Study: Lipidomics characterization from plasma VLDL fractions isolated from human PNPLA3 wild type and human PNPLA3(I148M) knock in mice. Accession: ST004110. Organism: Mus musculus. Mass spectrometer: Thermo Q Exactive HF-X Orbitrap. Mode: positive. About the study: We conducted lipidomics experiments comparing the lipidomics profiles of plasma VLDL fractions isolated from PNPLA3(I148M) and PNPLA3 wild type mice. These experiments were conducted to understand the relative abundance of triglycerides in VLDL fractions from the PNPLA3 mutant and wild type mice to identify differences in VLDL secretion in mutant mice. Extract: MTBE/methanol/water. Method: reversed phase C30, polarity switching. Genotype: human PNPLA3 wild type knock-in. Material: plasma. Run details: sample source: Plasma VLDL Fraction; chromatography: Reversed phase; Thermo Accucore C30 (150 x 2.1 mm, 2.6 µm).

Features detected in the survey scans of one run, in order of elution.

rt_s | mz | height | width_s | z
1432 | 222.1714 | 1.3e5 | 8 | -
1433 | 365.1923 | 1.9e5 | 126 | -
1433 | 273.1562 | 1.4e5 | 9 | -
1433 | 365.1551 | 1.4e5 | 12 | -
1434 | 356.2853 | 2.8e5 | 136 | -
1434 | 1021.0993 | 1.9e5 | 37 | -
1434 | 255.2179 | 1.7e5 | 34 | -
1434 | 212.1588 | 1.3e5 | 6 | -
1434 | 225.2073 | 1.2e5 | 6 | -
1435 | 547.2892 | 1.7e5 | 25 | -
1435 | 381.3406 | 1.7e5 | 17 | -
1435 | 993.0682 | 1.6e5 | 17 | -
1435 | 286.1342 | 1.4e5 | 4 | -
1435 | 476.3068 | 1.2e5 | 7 | -
1435 | 323.2190 | 1.2e5 | 6 | -
1435 | 288.1303 | 1.5e5 | 7 | -
1435 | 571.4616 | 1.5e5 | 39 | -
1436 | 276.1068 | 4.4e5 | 242 | -
1436 | 444.3238 | 2.6e5 | 51 | -
1436 | 638.6277 | 1.7e5 | 29 | -
1436 | 329.1569 | 1.5e5 | 18 | -
1436 | 453.3253 | 1.5e5 | 10 | -
1436 | 320.1465 | 1.5e5 | 18 | -
1436 | 349.2344 | 1.4e5 | 11 | -
1437 | 204.1240 | 1.8e5 | 68 | -
1437 | 307.1878 | 1.5e5 | 7 | -
1437 | 325.2600 | 1.3e5 | 8 | -
1438 | 378.3213 | 1.9e5 | 14 | -
1438 | 305.1574 | 1.6e5 | 22 | -
1438 | 309.1536 | 1.5e5 | 5 | -
1438 | 224.1501 | 1.3e5 | 14 | -
1439 | 215.0791 | 4.7e5 | 145 | -
1439 | 266.1729 | 3.4e5 | 144 | -
1439 | 219.1450 | 2.8e5 | 156 | -
1439 | 1126.1215 | 1.9e5 | 62 | -
1439 | 243.0194 | 1.5e5 | 9 | -
1439 | 533.5409 | 1.4e5 | 15 | -
1440 | 761.6712 | 3.0e5 | 130 | -
1440 | 249.1330 | 1.8e5 | 101 | -
1440 | 765.7200 | 1.7e5 | 31 | -
1440 | 222.1348 | 1.6e5 | 51 | -
1440 | 252.1813 | 1.5e5 | 25 | -
1440 | 420.3320 | 1.4e5 | 19 | -
1441 | 894.8856 | 6.1e5 | 8 | 1
1441 | 360.3237 | 2.4e5 | 143 | -
1441 | 313.1984 | 1.9e5 | 7 | -
1441 | 452.3582 | 1.9e5 | 43 | -
1441 | 432.2806 | 1.7e5 | 69 | -
1441 | 801.4953 | 1.7e5 | 36 | -
1441 | 740.7012 | 1.5e5 | 32 | -
1441 | 240.1530 | 1.3e5 | 14 | -
1441 | 276.1569 | 1.2e5 | 6 | -
1442 | 770.6894 | 3.4e5 | 133 | -
1442 | 413.3240 | 1.7e5 | 17 | -
1442 | 277.2022 | 1.6e5 | 6 | -
1442 | 216.1456 | 1.4e5 | 10 | -
1442 | 674.6206 | 1.3e5 | 10 | -
1442 | 245.1361 | 1.6e5 | 13 | -
1442 | 329.2447 | 1.6e5 | 9 | -
1442 | 279.1579 | 1.5e5 | 6 | -
1442 | 1049.1305 | 1.4e5 | 9 | -
1443 | 419.3152 | 1.6e5 | 25 | -
1443 | 830.7103 | 1.6e5 | 13 | -
1443 | 243.1704 | 1.4e5 | 13 | -
1443 | 311.2078 | 1.4e5 | 37 | -
1444 | 668.6176 | 1.9e5 | 32 | -
1445 | 746.6612 | 2.3e5 | 24 | -
1445 | 293.1723 | 1.7e5 | 29 | -
1445 | 304.1212 | 1.7e5 | 82 | -
1445 | 241.1161 | 1.6e5 | 14 | -
1445 | 281.1722 | 1.4e5 | 4 | -
1445 | 361.0333 | 1.4e5 | 9 | -
1445 | 357.1519 | 1.4e5 | 4 | -
1445 | 257.0705 | 1.3e5 | 9 | -
1446 | 689.6435 | 1.5e5 | 17 | -
1446 | 264.1811 | 1.5e5 | 39 | -
1446 | 224.1588 | 1.4e5 | 5 | -
1446 | 475.3934 | 1.3e5 | 7 | -
1447 | 222.1713 | 1.8e5 | 12 | -
1447 | 295.1514 | 1.6e5 | 4 | -
1447 | 254.1611 | 1.6e5 | 7 | -
1447 | 273.1311 | 1.4e5 | 19 | -
1447 | 1071.9405 | 1.4e5 | 13 | -
1447 | 284.1971 | 1.3e5 | 10 | -
1448 | 440.3140 | 1.9e5 | 92 | -
1448 | 321.2036 | 1.9e5 | 19 | -
1448 | 791.6896 | 1.4e5 | 15 | -
1449 | 215.1390 | 1.5e5 | 17 | -
1449 | 775.6945 | 1.4e5 | 12 | -
1449 | 430.3646 | 1.4e5 | 13 | -
1449 | 429.3189 | 1.6e5 | 24 | -
1449 | 339.2504 | 1.5e5 | 4 | -
1449 | 288.1301 | 1.3e5 | 31 | -
1450 | 540.4479 | 2.4e5 | 151 | -
1450 | 1098.0904 | 2.2e5 | 177 | -
1450 | 549.5383 | 1.5e5 | 36 | -
1450 | 205.0749 | 1.2e5 | 4 | -
1451 | 361.2330 | 1.6e5 | 42 | -
1451 | 341.2298 | 1.5e5 | 41 | -
1452 | 453.3254 | 1.8e5 | 8 | -
1452 | 209.1649 | 1.8e5 | 45 | -
1452 | 993.0681 | 1.6e5 | 8 | -
1452 | 252.1452 | 1.5e5 | 40 | -
1452 | 218.1499 | 1.5e5 | 10 | -
1452 | 263.1116 | 1.3e5 | 4 | -
1452 | 409.3719 | 1.2e5 | 6 | -
1453 | 287.1466 | 2.7e5 | 145 | -
1454 | 296.1332 | 1.5e5 | 13 | -
1454 | 293.1969 | 1.4e5 | 9 | -
1454 | 218.1082 | 1.4e5 | 7 | -
1455 | 407.3350 | 1.6e5 | 17 | -
1455 | 313.1984 | 1.6e5 | 16 | -
1456 | 245.1362 | 1.7e5 | 8 | -
1456 | 213.1711 | 1.7e5 | 19 | -
1456 | 232.1656 | 1.5e5 | 14 | -
1456 | 815.7173 | 1.4e5 | 4 | -
1456 | 638.6277 | 1.5e5 | 6 | -
1456 | 1022.1037 | 1.3e5 | 7 | -
1457 | 989.8628 | 3.1e5 | 129 | -
1457 | 740.5778 | 3.0e5 | 89 | -
1457 | 263.1866 | 1.5e5 | 14 | -
1457 | 243.1705 | 1.4e5 | 11 | -
1458 | 432.2384 | 2.0e5 | 85 | -
1458 | 214.1802 | 1.9e5 | 28 | -
1458 | 228.1457 | 1.7e5 | 32 | -
1458 | 393.2976 | 1.6e5 | 7 | -
1458 | 364.3054 | 1.3e5 | 7 | -
1458 | 475.3935 | 1.3e5 | 10 | -
1459 | 414.2698 | 1.6e5 | 7 | -
1459 | 293.2086 | 1.5e5 | 3 | -
1459 | 323.2442 | 1.3e5 | 12 | -
1460 | 213.1097 | 4.7e5 | 154 | -
1460 | 271.1765 | 1.9e5 | 40 | -
1460 | 224.1500 | 1.8e5 | 9 | -
1460 | 725.6882 | 1.6e5 | 17 | -
1460 | 245.1608 | 1.5e5 | 5 | -
1460 | 801.4949 | 1.5e5 | 10 | -
1460 | 321.2643 | 1.4e5 | 9 | -
1460 | 365.1552 | 1.3e5 | 13 | -
1461 | 815.7174 | 1.7e5 | 10 | -
1461 | 875.7559 | 1.5e5 | 10 | -
1461 | 294.9518 | 1.3e5 | 6 | -
1462 | 744.6744 | 2.0e5 | 33 | -
1462 | 948.9304 | 1.7e5 | 13 | -
1462 | 994.0731 | 1.3e5 | 9 | -
1462 | 327.3006 | 1.2e5 | 7 | -
1463 | 990.8664 | 2.1e5 | 104 | -
1463 | 305.1575 | 1.8e5 | 17 | -
1463 | 295.1515 | 1.7e5 | 13 | -
1463 | 1021.0992 | 1.6e5 | 5 | -
1463 | 349.2345 | 1.4e5 | 6 | -
1463 | 293.1723 | 1.3e5 | 17 | -
1463 | 354.2851 | 1.3e5 | 5 | -
1464 | 272.1548 | 3.4e5 | 147 | -
1464 | 301.1263 | 2.3e5 | 116 | -
1464 | 381.3405 | 1.5e5 | 38 | -
1464 | 222.1349 | 1.4e5 | 7 | -
1465 | 207.0852 | 3.6e5 | 147 | -
1465 | 309.1536 | 2.1e5 | 28 | -
1465 | 408.3323 | 1.7e5 | 65 | -
1465 | 993.0682 | 1.7e5 | 4 | -
1465 | 273.1312 | 1.6e5 | 12 | -
1465 | 233.1010 | 1.4e5 | 19 | -
1465 | 263.1116 | 1.4e5 | 24 | -
1465 | 235.1915 | 1.4e5 | 9 | -
1465 | 349.2828 | 1.3e5 | 9 | -
1465 | 257.1724 | 1.2e5 | 5 | -
1466 | 1007.8647 | 4.3e5 | 144 | -
1466 | 533.5409 | 1.5e5 | 10 | -
1466 | 257.1144 | 1.4e5 | 10 | -
1467 | 376.3186 | 5.2e5 | 145 | -
1467 | 325.2598 | 1.8e5 | 25 | -
1467 | 211.1441 | 1.7e5 | 16 | -
1467 | 226.1550 | 1.4e5 | 10 | -
1468 | 669.6280 | 1.5e5 | 8 | -
1468 | 392.2878 | 1.5e5 | 14 | -
1468 | 288.2533 | 1.3e5 | 11 | -
1468 | 1154.1538 | 1.3e5 | 8 | -
1469 | 278.2690 | 1.9e5 | 48 | -
1469 | 965.0368 | 1.6e5 | 8 | -
1469 | 309.1670 | 1.5e5 | 14 | -
1469 | 757.6940 | 1.2e5 | 13 | -
1470 | 524.3677 | 2.0e5 | 68 | -
1470 | 667.6630 | 1.6e5 | 32 | -
1470 | 212.1397 | 1.4e5 | 18 | -
1470 | 437.1935 | 2.8e5 | 142 | -
1470 | 307.2491 | 2.2e5 | 119 | -
1470 | 357.1517 | 1.6e5 | 8 | -
1470 | 339.2141 | 1.5e5 | 25 | -
1470 | 1071.9388 | 1.4e5 | 8 | -
1470 | 286.1342 | 1.4e5 | 8 | -
1470 | 354.2853 | 1.3e5 | 6 | -
1471 | 814.7152 | 2.7e5 | 129 | -
1471 | 202.1438 | 2.5e5 | 139 | -
1471 | 600.4684 | 1.5e5 | 12 | -
1472 | 659.6044 | 2.8e5 | 167 | -
1472 | 224.7907 | 1.7e5 | 39 | -
1472 | 407.3346 | 1.7e5 | 17 | -
1472 | 743.6783 | 1.6e5 | 4 | -
1472 | 477.4785 | 1.5e5 | 11 | -
